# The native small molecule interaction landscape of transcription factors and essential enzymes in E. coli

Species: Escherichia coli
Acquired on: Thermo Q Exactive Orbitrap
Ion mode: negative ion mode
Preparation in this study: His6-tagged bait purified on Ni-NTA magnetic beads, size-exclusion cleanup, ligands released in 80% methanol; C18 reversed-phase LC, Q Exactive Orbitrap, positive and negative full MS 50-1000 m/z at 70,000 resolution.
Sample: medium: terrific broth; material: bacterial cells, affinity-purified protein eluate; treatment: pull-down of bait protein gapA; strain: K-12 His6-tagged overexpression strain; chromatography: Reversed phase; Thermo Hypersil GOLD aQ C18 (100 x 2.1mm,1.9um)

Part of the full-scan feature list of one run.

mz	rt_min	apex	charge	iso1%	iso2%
146.081	6.91	2.6e4	-	-	-
247.118	6.91	2.6e4	-	-	-
150.956	6.91	2.5e4	-	-	-
277.144	6.93	1.2e5	-	-	-
385.296	6.93	3.7e4	-	-	-
244.997	6.93	3.5e4	-	-	-
161.099	6.95	7.4e4	-	-	-
519.272	6.95	6.5e4	-	-	-
212.165	6.95	5.1e4	-	-	-
314.939	6.97	1.2e5	-	-	-
316.935	6.97	1.2e5	-	-	-
367.285	6.97	5.5e4	-	-	-
277.181	6.97	4.8e4	-	-	-
209.081	6.97	2.8e4	-	-	-
283.228	6.97	2.5e4	-	-	-
123.080	6.99	2.5e4	-	-	-
355.285	7.01	1.3e5	-	-	-
441.322	7.01	4.0e4	-	-	-
295.227	7.01	3.3e4	-	-	-
140.985	7.01	2.6e4	-	-	-
205.126	7.03	5.2e4	-	-	-
249.149	7.03	4.2e4	-	-	-
495.442	7.03	4.2e4	-	-	-
145.013	7.03	3.7e4	-	-	-
132.922	7.03	3.2e4	-	-	-
152.071	7.03	2.6e4	-	-	-
160.060	7.05	1.3e5	-	-	-
163.075	7.05	1.3e5	-	-	-
127.896	7.05	8.1e4	-	-	-
205.071	7.05	4.9e4	-	-	-
261.098	7.05	4.1e4	-	-	-
172.060	7.05	4.0e4	-	-	-
243.196	7.05	3.5e4	-	-	-
261.819	7.05	3.5e4	-	-	-
143.914	7.05	3.5e4	-	-	-
134.864	7.05	3.2e4	-	-	-
180.066	7.05	2.8e4	-	-	-
263.114	7.05	2.5e4	-	-	-
251.132	7.07	9.9e4	-	-	-
212.834	7.07	8.6e4	-	-	-
425.327	7.07	6.0e4	-	-	-
167.850	7.07	5.2e4	-	-	-
182.081	7.07	4.2e4	-	-	-
305.124	7.07	3.7e4	-	-	-
158.045	7.07	3.6e4	-	-	-
116.893	7.07	3.5e4	-	-	-
349.186	7.07	3.3e4	-	-	-
297.098	7.07	3.3e4	-	-	-
405.213	7.07	2.7e4	-	-	-
284.974	7.07	2.6e4	-	-	-
339.290	7.09	1.4e5	-	-	-
369.301	7.09	6.1e4	-	-	-
151.057	7.09	5.6e4	-	-	-
239.201	7.09	5.1e4	-	-	-
170.118	7.09	4.2e4	-	-	-
267.124	7.09	4.1e4	-	-	-
298.247	7.09	3.9e4	-	-	-
307.140	7.09	3.6e4	-	-	-
369.192	7.09	3.4e4	-	-	-
147.065	7.09	2.4e4	-	-	-
283.137	7.11	5.7e4	-	-	-
199.115	7.11	4.4e4	-	-	-
149.023	7.11	2.7e4	-	-	-
255.160	7.11	2.7e4	-	-	-
371.316	7.13	5.8e4	-	-	-
343.230	7.13	5.5e4	-	-	-
544.966	7.15	6.2e4	-	-	-
230.103	7.15	5.3e4	-	-	-
154.050	7.15	4.3e4	-	-	-
149.951	7.15	3.5e4	-	-	-
187.115	7.15	3.5e4	-	-	-
470.261	7.15	3.4e4	-	-	-
319.140	7.15	3.4e4	-	-	-
156.011	7.17	4.8e4	-	-	-
307.158	7.20	1.5e5	-	-	-
309.153	7.20	5.2e4	-	-	-
357.174	7.20	5.1e4	-	-	-
257.212	7.20	4.3e4	-	-	-
287.150	7.20	3.8e4	-	-	-
216.830	7.20	3.5e4	-	-	-
385.223	7.20	3.3e4	-	-	-
196.061	7.20	3.3e4	-	-	-
365.233	7.22	1.2e5	-	-	-
549.283	7.22	8.3e4	-	-	-
175.115	7.22	6.0e4	-	-	-
403.233	7.22	3.5e4	-	-	-
399.202	7.22	3.1e4	-	-	-
397.077	7.23	3.9e4	-	-	-
371.207	7.23	3.5e4	-	-	-
466.247	7.25	1.2e5	-	-	-
445.258	7.25	1.2e5	-	-	-
452.232	7.25	1.1e5	-	-	-
349.130	7.25	1.0e5	-	-	-
173.099	7.25	5.7e4	-	-	-
482.188	7.25	4.8e4	-	-	-
227.004	7.25	4.2e4	-	-	-
123.007	7.25	3.4e4	-	-	-
657.211	7.27	6.7e4	-	-	-
125.096	7.27	4.2e4	-	-	-
119.024	7.27	3.8e4	-	-	-
